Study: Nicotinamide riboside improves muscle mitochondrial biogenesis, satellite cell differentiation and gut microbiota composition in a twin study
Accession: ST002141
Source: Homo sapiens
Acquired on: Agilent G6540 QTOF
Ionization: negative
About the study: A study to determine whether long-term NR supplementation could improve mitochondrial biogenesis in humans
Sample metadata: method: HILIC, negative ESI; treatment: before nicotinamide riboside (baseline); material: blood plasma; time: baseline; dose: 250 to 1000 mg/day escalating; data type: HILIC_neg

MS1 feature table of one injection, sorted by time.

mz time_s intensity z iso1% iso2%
348.994 249 1.6e3 - - -
674.999 249 1.6e3 - - -
861.001 249 1.3e3 - - -
725.003 250 1.7e3 - - -
286.979 250 1.6e3 - - -
412.992 250 1.7e3 - - -
414.994 250 1.7e3 - - -
598.989 250 1.6e3 - - -
813.001 250 1.6e3 - - -
793.001 250 1.4e3 - - -
1081.007 250 1.2e3 - - -
981.003 250 1.1e3 - - -
274.993 251 1.6e3 - - -
841.002 251 1.4e3 - - -
370.992 252 1.8e3 - - -
180.988 252 1.7e3 - - -
354.988 252 1.5e3 - - -
809.002 252 1.4e3 - - -
758.993 252 1.3e3 - - -
260.998 252 1.2e3 - - -
993.003 252 1.2e3 - - -
957.002 252 1.2e3 - - -
1057.009 252 1.0e3 - - -
515.000 252 1.8e3 - - -
590.993 252 1.7e3 - - -
720.995 252 1.6e3 - - -
290.991 252 1.6e3 - - -
839.002 252 1.3e3 - - -
200.998 252 1.1e3 - - -
1157.009 252 1.0e3 - - -
865.001 253 1.2e3 - - -
833.006 253 1.2e3 - - -
608.996 253 1.5e3 - - -
652.996 253 1.4e3 - - -
915.004 253 1.3e3 - - -
460.993 254 1.8e3 - - -
254.989 254 1.8e3 - - -
462.993 254 1.7e3 - - -
746.989 254 1.3e3 - - -
835.008 254 1.3e3 - - -
909.012 254 1.2e3 - - -
1005.009 254 1.1e3 - - -
714.999 255 1.8e3 - - -
767.001 255 1.7e3 - - -
448.994 255 1.7e3 - - -
266.989 255 1.5e3 - - -
446.995 255 1.5e3 - - -
316.997 255 1.4e3 - - -
875.003 255 1.4e3 - - -
748.997 255 1.3e3 - - -
310.994 255 1.2e3 - - -
658.998 256 1.7e3 - - -
609.004 256 1.5e3 - - -
330.988 256 1.5e3 - - -
296.993 256 1.4e3 - - -
894.998 256 1.3e3 - - -
939.003 256 1.1e3 - - -
955.005 256 1.1e3 - - -
719.000 256 1.6e3 - - -
296.998 256 1.6e3 - - -
320.995 256 1.6e3 - - -
933.003 256 1.1e3 - - -
831.001 257 1.3e3 - - -
1027.000 257 1.1e3 - - -
1073.005 257 1.1e3 - - -
284.998 258 1.8e3 - - -
710.998 258 1.5e3 - - -
724.996 258 1.5e3 - - -
606.998 258 1.5e3 - - -
773.002 258 1.4e3 - - -
298.993 258 1.4e3 - - -
312.992 258 1.4e3 - - -
905.002 258 1.1e3 - - -
1011.005 258 1.1e3 - - -
1037.005 258 1.1e3 - - -
480.989 258 1.7e3 - - -
537.000 258 1.6e3 - - -
656.997 258 1.5e3 - - -
520.996 259 1.7e3 - - -
304.993 259 1.6e3 - - -
378.996 259 1.6e3 - - -
837.001 259 1.5e3 - - -
226.995 259 1.5e3 - - -
364.994 259 1.4e3 - - -
785.000 259 1.3e3 - - -
220.987 259 1.1e3 - - -
602.993 260 1.8e3 - - -
558.993 260 1.6e3 - - -
622.990 260 1.6e3 - - -
398.994 260 1.5e3 - - -
380.996 260 1.4e3 - - -
921.004 260 1.3e3 - - -
641.002 260 1.2e3 - - -
328.993 260 1.2e3 - - -
682.998 260 1.8e3 - - -
512.995 260 1.8e3 - - -
885.003 260 1.2e3 - - -
709.009 260 1.2e3 - - -
254.988 260 1.1e3 - - -
340.996 261 1.8e3 - - -
819.002 261 1.4e3 - - -
788.995 261 1.2e3 - - -
694.997 261 1.7e3 - - -
736.999 261 1.6e3 - - -
815.000 261 1.4e3 - - -
987.005 261 1.2e3 - - -
212.995 261 1.1e3 - - -
342.991 262 1.6e3 - - -
721.000 262 1.4e3 - - -
642.999 263 1.8e3 - - -
538.993 263 1.7e3 - - -
676.999 263 1.6e3 - - -
849.001 263 1.3e3 - - -
963.005 263 1.1e3 - - -
330.988 263 1.8e3 - - -
306.994 263 1.6e3 - - -
670.997 263 1.6e3 - - -
644.995 263 1.4e3 - - -
442.989 263 1.3e3 - - -
829.008 263 1.2e3 - - -
835.000 263 1.2e3 - - -
940.996 263 1.1e3 - - -
518.995 264 1.8e3 - - -
634.996 264 1.6e3 - - -
626.998 264 1.5e3 - - -
528.999 264 1.5e3 - - -
640.996 264 1.3e3 - - -
919.006 264 1.1e3 - - -
392.989 264 1.8e3 - - -
783.000 264 1.5e3 - - -
704.998 264 1.5e3 - - -
366.991 264 1.4e3 - - -
304.988 264 1.4e3 - - -
252.991 264 1.4e3 - - -
805.007 264 1.4e3 - - -
897.002 264 1.1e3 - - -
628.998 265 1.7e3 - - -
514.999 265 1.4e3 - - -
430.994 266 1.7e3 - - -
508.989 266 1.6e3 - - -
380.990 266 1.5e3 - - -
410.993 266 1.5e3 - - -
745.000 266 1.4e3 - - -
1001.005 266 1.2e3 - - -
830.991 266 1.2e3 - - -
242.989 266 1.6e3 - - -
460.999 266 1.4e3 - - -
317.005 266 1.3e3 - - -
779.002 266 1.3e3 - - -
448.992 267 1.8e3 - - -
240.990 267 1.7e3 - - -
478.995 267 1.7e3 - - -
793.001 267 1.4e3 - - -
340.996 267 1.7e3 - - -
286.993 267 1.4e3 - - -
887.005 267 1.3e3 - - -
1089.006 267 1.1e3 - - -
404.993 268 1.8e3 - - -
663.003 268 1.7e3 - - -
288.996 268 1.5e3 - - -
730.995 268 1.4e3 - - -
831.001 268 1.3e3 - - -
1027.006 268 1.0e3 - - -
246.996 268 1.0e3 - - -
586.998 269 1.7e3 - - -
620.996 269 1.7e3 - - -
366.996 269 1.7e3 - - -
688.997 269 1.5e3 - - -
805.001 269 1.3e3 - - -
296.993 269 1.3e3 - - -
937.012 269 1.1e3 - - -
310.992 269 1.1e3 - - -
889.001 269 1.1e3 - - -
446.989 269 1.4e3 - - -
679.004 269 1.4e3 - - -
220.987 269 1.3e3 - - -
654.990 270 1.5e3 - - -
703.000 270 1.5e3 - - -
639.000 270 1.2e3 - - -
1019.005 270 1.0e3 - - -
694.990 271 1.5e3 - - -
428.994 271 1.5e3 - - -
560.996 271 1.4e3 - - -
430.987 271 1.2e3 - - -
787.000 271 1.6e3 - - -
731.000 271 1.4e3 - - -
749.003 271 1.4e3 - - -
825.005 271 1.3e3 - - -
919.003 271 1.2e3 - - -
278.988 271 1.2e3 - - -
282.994 271 1.1e3 - - -
360.993 272 1.8e3 - - -
320.996 272 1.5e3 - - -
799.000 272 1.4e3 - - -
905.004 272 1.3e3 - - -
328.996 272 1.2e3 - - -
853.002 272 1.1e3 - - -
476.991 272 1.8e3 - - -
660.999 272 1.6e3 - - -
398.990 272 1.6e3 - - -
